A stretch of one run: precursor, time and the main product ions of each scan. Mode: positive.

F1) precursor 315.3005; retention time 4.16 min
          MZ    Intensity
-------------------------
      91.055        0.190
     101.952        0.142
     112.097        0.130
     131.092        0.149
     140.073        0.128
     156.179        0.151
     163.155        0.133
     171.065        0.158
     171.180        0.128
     176.076        0.140
     222.223        0.128
     223.224        0.130
     224.238        1.000
     241.260        0.288

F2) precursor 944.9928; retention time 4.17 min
          MZ    Intensity
-------------------------
     107.968        0.738
     135.054        0.600
     173.081        1.000
     192.937        0.584
     233.114        0.831
     326.162        0.723
     440.239        0.661
     709.658        0.754
     724.773        0.631
     749.743        0.784
     753.715        0.615
     765.711        0.584
     807.283        0.938
     944.979        0.984

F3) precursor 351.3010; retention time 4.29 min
          MZ    Intensity
-------------------------
     109.102        0.171
     121.103        0.179
     122.103        0.163
     124.113        0.265
     133.100        0.198
     156.894        0.195
     203.125        0.168
     206.192        0.160
     208.209        0.208
     270.914        0.166
     274.252        1.000
     275.257        0.275
     291.281        0.326
     335.284        0.278

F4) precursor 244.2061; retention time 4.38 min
          MZ    Intensity
-------------------------
     101.951        0.144
     131.074        0.131
     133.040        0.196
     135.082        0.183
     149.013        0.150
     152.948        0.187
     155.990        0.202
     162.129        0.156
     172.112        0.226
     186.131        0.171
     218.939        0.128
     229.174        0.135
     230.179        0.196
     244.207        1.000

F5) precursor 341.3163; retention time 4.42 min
          MZ    Intensity
-------------------------
      86.102        0.086
      98.100        0.093
     109.107        0.083
     111.119        0.085
     124.112        0.127
     152.141        0.093
     182.192        0.149
     197.097        0.083
     215.031        0.093
     250.253        1.000
     251.258        0.120
     252.264        0.162
     267.280        0.139
     341.314        0.099

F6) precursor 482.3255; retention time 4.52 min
          MZ    Intensity
-------------------------
     187.116        0.060
     252.277        0.086
     258.155        0.130
     276.998        0.061
     278.896        0.064
     314.388        0.060
     322.907        0.070
     333.201        0.071
     348.916        0.071
     385.098        0.070
     432.855        0.059
     435.239        0.131
     436.251        0.061
     482.325        1.000

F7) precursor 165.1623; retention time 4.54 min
          MZ    Intensity
-------------------------
      92.058        0.182
      97.065        0.207
     103.125        0.155
     106.074        0.177
     107.050        0.194
     109.950        0.172
     111.076        0.224
     112.112        1.000
     119.085        0.294
     121.104        0.175
     125.987        0.162
     135.154        0.185
     141.149        0.155
     149.123        0.172

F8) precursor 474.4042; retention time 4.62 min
          MZ    Intensity
-------------------------
     266.216        0.182
     328.257        0.190
     334.015        0.185
     334.275        0.293
     346.276        1.000
     347.275        0.179
     348.290        0.193
     367.976        0.179
     372.288        0.375
     391.333        0.568
     392.334        0.233
     417.207        0.182
     436.137        0.188
     445.211        0.190

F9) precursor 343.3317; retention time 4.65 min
          MZ    Intensity
-------------------------
      98.098        0.042
     125.101        0.077
     149.137        0.044
     184.205        0.126
     185.213        0.063
     252.268        1.000
     253.273        0.208
     269.293        0.105
     313.306        0.042
     326.312        0.051

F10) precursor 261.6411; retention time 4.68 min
          MZ    Intensity
-------------------------
     106.080        0.822
     113.982        0.753
     121.105        0.904
     130.021        0.918
     141.005        0.877
     153.078        0.849
     171.117        0.781
     189.070        0.753
     190.088        0.918
     192.075        1.000
     199.156        0.918
     216.183        0.767
     216.921        0.931
     217.102        0.835

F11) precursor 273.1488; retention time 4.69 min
          MZ    Intensity
-------------------------
      95.088        0.524
      97.064        0.515
     105.070        0.402
     107.087        0.380
     113.986        0.764
     123.118        0.458
     133.105        0.437
     202.105        0.371
     206.114        0.550
     222.139        0.886
     231.139        0.410
     235.128        0.445
     244.131        0.686
     253.135        1.000

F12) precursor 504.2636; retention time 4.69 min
          MZ    Intensity
-------------------------
     173.033        0.057
     205.089        0.074
     236.930        0.073
     337.253        0.066
     339.174        0.060
     428.263        0.074
     443.268        0.098
     450.234        0.064
     456.709        0.059
     486.259        0.106
     488.258        0.059
     489.310        0.065
     502.455        0.083
     504.265        1.000

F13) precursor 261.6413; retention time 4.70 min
          MZ    Intensity
-------------------------
     113.965        0.675
     148.077        0.738
     148.125        0.800
     153.056        0.850
     173.930        0.662
     174.994        0.675
     178.088        1.000
     179.131        0.738
     186.943        0.750
     193.031        0.650
     203.068        0.812
     204.093        0.662
     218.918        0.838
     221.124        0.738

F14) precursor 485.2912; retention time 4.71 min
          MZ    Intensity
-------------------------
     235.160        0.315
     292.189        0.309
     295.115        0.284
     318.885        0.321
     338.874        0.315
     343.085        0.302
     371.830        0.370
     388.173        0.469
     396.879        0.296
     412.282        1.000
     414.305        0.315
     430.298        0.691
     441.012        0.284
     483.363        0.488

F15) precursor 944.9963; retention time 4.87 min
          MZ    Intensity
-------------------------
     107.968        0.823
     192.125        0.758
     199.142        0.645
     246.113        0.693
     257.133        0.855
     359.146        0.839
     422.741        0.774
     497.302        0.935
     498.168        0.935
     505.229        0.645
     630.340        0.790
     780.786        0.677
     856.784        0.693
     944.987        1.000

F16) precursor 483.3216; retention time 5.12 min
          MZ    Intensity
-------------------------
     122.065        0.053
     162.129        0.088
     164.145        0.055
     194.938        0.093
     232.132        0.115
     234.148        0.061
     311.009        0.063
     357.041        0.053
     372.883        0.064
     377.149        0.059
     408.299        0.115
     441.286        0.056
     454.297        0.054
     483.319        1.000

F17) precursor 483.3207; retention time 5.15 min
          MZ    Intensity
-------------------------
     132.987        0.099
     151.132        0.092
     162.127        0.095
     222.966        0.113
     232.132        0.276
     232.929        0.099
     233.137        0.110
     246.951        0.097
     344.835        0.090
     365.231        0.131
     380.271        0.122
     410.322        0.095
     461.734        0.154
     483.322        1.000

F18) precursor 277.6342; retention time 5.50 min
          MZ    Intensity
-------------------------
     112.991        0.266
     125.000        0.458
     152.043        0.197
     162.948        0.425
     166.073        0.200
     167.090        0.192
     182.113        0.181
     184.073        1.000
     191.081        0.197
     207.089        0.175
     210.966        0.241
     212.948        0.463
     240.102        0.266
     253.074        0.181

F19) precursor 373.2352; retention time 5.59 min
          MZ    Intensity
-------------------------
     119.089        0.117
     168.940        0.117
     186.004        0.148
     188.925        0.124
     192.964        0.126
     194.011        0.158
     215.034        0.165
     268.265        1.000
     269.268        0.466
     270.262        0.134
     277.286        0.163
     312.151        0.121
     333.978        0.124
     354.183        0.146

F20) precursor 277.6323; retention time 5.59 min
          MZ    Intensity
-------------------------
     104.107        0.862
     112.991        0.562
     125.002        0.350
     130.021        0.291
     161.041        0.399
     165.013        0.301
     180.954        0.315
     181.102        0.320
     184.074        1.000
     195.093        0.369
     229.090        0.325
     230.958        0.305
     242.061        0.340
     250.254        0.330

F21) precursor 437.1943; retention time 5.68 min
          MZ    Intensity
-------------------------
     107.968        0.086
     128.043        0.105
     140.962        0.091
     158.967        0.096
     275.123        0.110
     292.924        0.094
     302.903        0.089
     303.122        0.129
     304.120        0.115
     324.934        0.084
     347.301        0.079
     350.263        0.112
     356.022        0.082
     437.193        1.000

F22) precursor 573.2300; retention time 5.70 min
          MZ    Intensity
-------------------------
     104.106        0.300
     105.104        0.170
     142.952        0.150
     158.967        0.159
     184.073        0.289
     232.907        0.156
     259.202        0.150
     270.996        0.176
     271.062        0.204
     350.889        0.150
     360.320        0.156
     483.206        0.195
     571.189        0.153
     573.232        1.000

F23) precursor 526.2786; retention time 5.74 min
          MZ    Intensity
-------------------------
     116.117        0.047
     124.943        0.053
     150.078        0.066
     159.067        0.051
     168.079        1.000
     169.086        0.089
     173.023        0.060
     235.206        0.107
     283.222        0.078
     309.239        0.063
     330.199        0.049
     390.270        0.057
     440.256        0.067
     461.220        0.049

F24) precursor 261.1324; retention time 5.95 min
          MZ    Intensity
-------------------------
     104.106        0.394
     112.991        0.337
     125.001        0.215
     130.021        0.212
     136.932        1.000
     137.935        0.185
     144.924        0.209
     162.947        0.818
     166.063        0.192
     180.956        0.273
     184.072        0.468
     190.963        0.185
     192.062        0.209
     192.956        0.212

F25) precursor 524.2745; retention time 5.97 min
          MZ    Intensity
-------------------------
     120.965        0.613
     124.998        0.318
     131.085        0.202
     164.011        0.367
     185.081        0.312
     195.002        0.277
     203.180        0.309
     320.084        0.214
     361.272        0.789
     383.256        1.000
     384.261        0.275
     416.862        0.191
     467.254        0.390
     481.232        0.801

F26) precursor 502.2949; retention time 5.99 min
          MZ    Intensity
-------------------------
     104.107        0.694
     145.099        0.191
     149.097        0.139
     184.073        0.161
     185.136        0.229
     210.925        0.139
     213.161        0.205
     330.282        0.155
     361.277        0.165
     362.274        0.256
     399.246        0.135
     443.251        1.000
     444.246        0.300
     458.230        0.143

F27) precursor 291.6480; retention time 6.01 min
          MZ    Intensity
-------------------------
     104.108        0.474
     112.991        0.171
     121.017        0.117
     125.001        0.210
     139.031        0.221
     162.945        0.273
     166.061        0.145
     180.959        0.173
     184.072        1.000
     185.017        0.126
     192.959        0.190
     205.051        0.121
     210.116        0.119
     240.098        0.363

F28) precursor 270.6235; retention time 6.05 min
          MZ    Intensity
-------------------------
     118.921        0.428
     123.115        0.274
     131.001        0.786
     135.006        0.474
     136.932        1.000
     150.038        0.284
     154.943        0.716
     156.037        0.549
     179.072        0.288
     192.957        0.558
     210.968        0.377
     228.979        0.302
     240.102        0.512
     268.163        0.307

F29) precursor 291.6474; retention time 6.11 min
          MZ    Intensity
-------------------------
     105.002        0.216
     107.083        0.216
     109.100        0.348
     112.991        0.325
     136.934        0.318
     158.100        0.226
     171.037        0.226
     184.074        1.000
     192.955        0.246
     198.968        0.334
     216.980        0.292
     228.982        0.262
     236.992        0.354
     244.027        0.243

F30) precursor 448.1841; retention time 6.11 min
          MZ    Intensity
-------------------------
     104.105        0.069
     157.106        0.073
     167.886        0.078
     170.132        0.066
     311.156        0.075
     324.224        0.081
     329.206        0.068
     343.082        0.068
     347.175        0.068
     403.154        0.084
     405.189        0.076
     430.170        0.198
     431.180        0.070
     448.182        1.000

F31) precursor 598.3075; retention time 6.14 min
          MZ    Intensity
-------------------------
     104.108        0.833
     108.092        0.119
     127.094        0.108
     137.102        0.122
     146.981        0.377
     433.235        0.113
     449.204        0.148
     471.247        1.000
     472.248        0.241
     473.242        0.155
     530.331        0.828
     531.330        0.128
     537.239        0.108
     550.270        0.128

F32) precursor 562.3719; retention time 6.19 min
          MZ    Intensity
-------------------------
     104.105        0.325
     132.103        0.298
     184.076        0.377
     240.007        0.164
     335.188        0.164
     341.127        0.180
     431.187        0.279
     446.206        0.164
     449.198        0.366
     485.251        0.167
     507.255        0.178
     523.236        0.410
     559.379        0.183
     562.376        1.000

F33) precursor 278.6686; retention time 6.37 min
          MZ    Intensity
-------------------------
     104.106        0.946
     112.992        0.481
     136.931        0.250
     162.948        0.360
     184.074        1.000
     198.968        0.490
     210.970        0.516
     216.977        0.243
     222.023        0.221
     226.017        0.217
     228.979        0.438
     240.032        0.516
     244.027        0.308
     259.119        0.219

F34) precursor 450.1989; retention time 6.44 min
          MZ    Intensity
-------------------------
     129.081        0.036
     180.976        0.035
     204.971        0.056
     222.128        0.038
     240.996        0.062
     313.187        0.056
     328.045        0.036
     331.192        0.065
     370.097        0.070
     432.188        0.110
     433.187        0.044
     448.179        0.051
     448.328        0.041
     450.199        1.000

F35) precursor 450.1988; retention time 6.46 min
          MZ    Intensity
-------------------------
     113.003        0.046
     209.016        0.053
     216.145        0.049
     220.985        0.047
     237.139        0.049
     242.003        0.046
     254.009        0.061
     277.128        0.047
     330.074        0.084
     331.193        0.113
     370.101        0.056
     392.310        0.051
     432.187        0.137
     450.198        1.000

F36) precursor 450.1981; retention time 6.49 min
          MZ    Intensity
-------------------------
     158.972        0.143
     169.054        0.149
     182.957        0.182
     195.097        0.149
     221.195        0.173
     225.140        0.146
     241.010        0.143
     254.009        0.143
     279.052        0.161
     375.153        0.158
     434.189        0.182
     447.287        0.170
     448.294        0.176
     450.197        1.000

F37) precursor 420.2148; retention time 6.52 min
          MZ    Intensity
-------------------------
     104.103        0.163
     146.987        0.155
     175.071        0.155
     188.917        0.155
     203.037        0.157
     221.133        0.140
     222.063        0.166
     244.912        0.160
     283.277        0.189
     311.209        0.178
     312.154        0.137
     317.203        0.172
     385.270        0.140
     420.212        1.000

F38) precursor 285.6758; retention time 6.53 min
          MZ    Intensity
-------------------------
      60.961        0.279
     104.107        1.000
     136.932        0.691
     155.082        0.292
     157.036        0.301
     162.943        0.395
     184.072        0.970
     192.956        0.322
     210.969        0.511
     222.023        0.335
     236.985        0.494
     249.163        0.313
     255.998        0.279
     267.717        0.296

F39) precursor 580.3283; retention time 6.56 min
          MZ    Intensity
-------------------------
     104.107        1.000
     105.110        0.094
     162.946        0.211
     180.959        0.133
     184.077        0.194
     419.217        0.107
     449.229        0.115
     450.260        0.098
     459.288        0.092
     467.293        0.089
     475.248        0.154
     494.257        0.109
     521.246        0.092
     580.326        0.105

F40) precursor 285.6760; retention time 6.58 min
          MZ    Intensity
-------------------------
     104.108        0.507
     105.109        0.457
     112.990        0.487
     149.013        0.271
     162.949        0.314
     180.957        0.435
     184.073        1.000
     192.957        0.552
     198.966        0.271
     210.969        0.438
     228.976        0.618
     236.984        0.317
     240.030        0.369
     255.001        0.252

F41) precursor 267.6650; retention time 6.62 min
          MZ    Intensity
-------------------------
      98.984        0.282
     104.108        1.000
     112.991        0.409
     118.921        0.463
     131.001        0.534
     136.931        0.331
     137.004        0.225
     162.946        0.412
     180.957        0.767
     184.074        0.650
     192.958        0.398
     198.966        0.331
     210.971        0.244
     228.982        0.225

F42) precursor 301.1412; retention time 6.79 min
          MZ    Intensity
-------------------------
     104.106        0.225
     112.991        0.115
     116.985        0.138
     121.102        0.118
     125.018        0.113
     131.003        0.111
     136.932        0.186
     139.031        0.142
     143.092        0.111
     162.949        0.134
     168.971        0.128
     184.073        1.000
     212.979        0.136
     264.056        0.115

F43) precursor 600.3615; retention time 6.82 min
          MZ    Intensity
-------------------------
     104.107        0.298
     105.111        0.171
     166.094        0.131
     341.303        0.122
     360.267        0.126
     368.144        0.128
     382.225        0.116
     451.251        0.276
     473.301        1.000
     474.305        0.351
     532.373        0.644
     533.376        0.461
     534.375        0.116
     578.206        0.122

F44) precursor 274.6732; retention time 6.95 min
          MZ    Intensity
-------------------------
     104.107        0.728
     104.970        0.250
     112.991        0.716
     136.933        0.657
     141.045        0.246
     154.942        0.373
     162.948        0.586
     184.073        0.563
     192.955        0.373
     198.969        0.302
     210.910        0.235
     210.967        1.000
     228.980        0.369
     260.026        0.231

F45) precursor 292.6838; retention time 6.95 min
          MZ    Intensity
-------------------------
     104.107        1.000
     112.991        0.353
     125.001        0.256
     136.931        0.278
     158.033        0.246
     167.047        0.296
     184.072        0.774
     192.957        0.391
     208.007        0.233
     210.973        0.454
     226.016        0.216
     236.986        0.228
     254.146        0.203
     254.997        0.311

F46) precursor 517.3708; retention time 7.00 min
          MZ    Intensity
-------------------------
     104.105        0.241
     107.083        0.109
     159.965        0.097
     203.060        0.095
     206.926        0.091
     245.031        0.113
     273.143        0.117
     391.329        0.093
     443.151        0.101
     443.285        0.093
     459.282        0.281
     473.300        0.109
     515.312        0.107
     517.375        1.000

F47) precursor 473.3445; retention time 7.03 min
          MZ    Intensity
-------------------------
     111.071        0.108
     141.954        0.086
     149.101        0.114
     159.972        0.125
     190.924        0.084
     236.144        0.145
     271.173        0.082
     300.200        0.104
     336.880        0.088
     362.143        0.145
     387.131        0.090
     405.209        0.080
     456.723        0.096
     473.345        1.000

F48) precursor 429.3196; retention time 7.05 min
          MZ    Intensity
-------------------------
     151.073        0.072
     158.968        0.150
     163.073        0.041
     164.135        0.036
     169.100        0.060
     196.946        0.046
     229.108        0.073
     285.176        0.065
     311.293        0.074
     312.305        0.047
     318.086        0.058
     364.251        0.042
     382.267        0.066
     429.318        1.000

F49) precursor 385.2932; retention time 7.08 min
          MZ    Intensity
-------------------------
      98.017        0.122
     189.015        0.115
     206.054        0.068
     214.916        0.145
     229.054        0.095
     274.071        0.120
     315.221        0.127
     324.331        0.075
     337.735        0.115
     379.844        0.048
     383.031        0.104
     385.294        1.000

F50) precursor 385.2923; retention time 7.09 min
          MZ    Intensity
-------------------------
     107.087        0.142
     161.128        0.162
     232.926        0.129
     278.916        0.107
     282.317        0.107
     283.324        0.159
     292.142        0.139
     324.318        0.117
     342.051        0.162
     343.130        0.133
     351.199        0.188
     374.241        0.133
     382.868        0.188
     385.292        1.000

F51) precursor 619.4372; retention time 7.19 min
          MZ    Intensity
-------------------------
     104.105        0.175
     123.039        0.155
     143.080        0.163
     144.070        0.131
     184.076        0.192
     251.187        0.143
     283.180        0.155
     288.919        0.158
     321.187        0.219
     369.864        0.146
     378.158        0.136
     385.172        0.138
     520.934        0.165
     619.436        1.000

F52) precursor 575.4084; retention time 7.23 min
          MZ    Intensity
-------------------------
     104.103        0.177
     105.111        0.244
     106.053        0.183
     146.982        0.258
     158.965        0.161
     184.079        0.191
     220.931        0.155
     313.309        0.188
     369.329        0.643
     370.340        0.241
     419.315        0.213
     515.311        0.377
     516.307        0.291
     575.413        1.000

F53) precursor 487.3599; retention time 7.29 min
          MZ    Intensity
-------------------------
     236.147        0.106
     248.134        0.098
     260.900        0.072
     331.203        0.071
     334.005        0.088
     367.183        0.076
     376.327        0.072
     385.196        0.076
     401.317        0.085
     402.163        0.071
     431.292        0.101
     457.221        0.072
     485.318        0.074
     487.362        1.000

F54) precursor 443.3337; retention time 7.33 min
          MZ    Intensity
-------------------------
     127.004        0.074
     134.999        0.055
     168.937        0.064
     187.004        0.056
     188.917        0.063
     238.963        0.075
     325.303        0.055
     357.658        0.072
     373.186        0.065
     381.195        0.081
     403.297        0.070
     411.200        0.074
     441.435        0.087
     443.333        1.000

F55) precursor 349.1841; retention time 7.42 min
          MZ    Intensity
-------------------------
     107.082        0.178
     112.051        0.178
     113.058        0.155
     135.114        0.227
     176.911        0.155
     202.986        0.149
     208.883        0.165
     234.901        0.204
     235.129        0.178
     257.107        0.142
     265.202        0.155
     282.908        0.188
     347.226        0.149
     349.183        1.000

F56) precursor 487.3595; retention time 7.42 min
          MZ    Intensity
-------------------------
     129.989        0.162
     134.013        0.177
     155.062        0.159
     158.962        0.153
     193.089        0.153
     221.058        0.180
     221.953        0.156
     228.894        0.159
     289.172        0.162
     384.137        0.144
     409.225        0.171
     435.210        0.171
     441.322        0.171
     487.358        1.000

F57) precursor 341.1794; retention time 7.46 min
          MZ    Intensity
-------------------------
     105.068        0.172
     110.976        0.233
     111.984        0.201
     120.020        0.174
     129.996        0.163
     132.997        0.191
     145.029        0.214
     163.043        0.167
     181.052        0.131
     183.031        0.131
     193.052        0.208
     223.066        0.362
     233.077        0.148
     341.180        1.000

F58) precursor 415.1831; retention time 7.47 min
          MZ    Intensity
-------------------------
     130.980        0.159
     150.128        0.181
     185.009        0.168
     231.179        0.165
     242.170        0.165
     281.177        0.181
     285.236        0.165
     297.276        0.165
     325.209        0.220
     326.212        0.191
     327.104        0.168
     347.197        1.000
     348.187        0.210
     357.161        0.168

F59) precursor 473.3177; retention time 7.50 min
          MZ    Intensity
-------------------------
     119.084        0.057
     133.101        0.090
     141.066        0.064
     203.145        0.059
     271.026        0.056
     299.683        0.056
     303.226        0.070
     341.180        1.000
     342.179        0.189
     345.165        0.115
     347.206        0.089
     359.182        0.073
     360.186        0.071
     409.175        0.059

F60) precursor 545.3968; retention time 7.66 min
          MZ    Intensity
-------------------------
     115.079        0.159
     232.910        0.153
     288.915        0.153
     310.203        0.156
     322.206        0.159
     362.268        0.203
     410.216        0.156
     452.822        0.180
     454.310        0.193
     487.380        0.186
     499.292        0.166
     501.242        0.268
     529.220        0.203
     545.401        1.000

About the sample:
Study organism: Scleractinia
Instrument: maXis
Study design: Scrapings from autonomous reef monitoring structures (ARMS) deployed around Papua New Guinea along a known pH gradient were profiled by LC-MS. The study aims to relate the metabolomes of the reef communities to the pH gradient.
Preparation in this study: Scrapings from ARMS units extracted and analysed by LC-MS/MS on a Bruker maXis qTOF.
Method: maXis qTOF LC-MS
Setting: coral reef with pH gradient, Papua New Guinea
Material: ARMS unit scrapings
Study: Papua New Guinea pH gradient ARMS
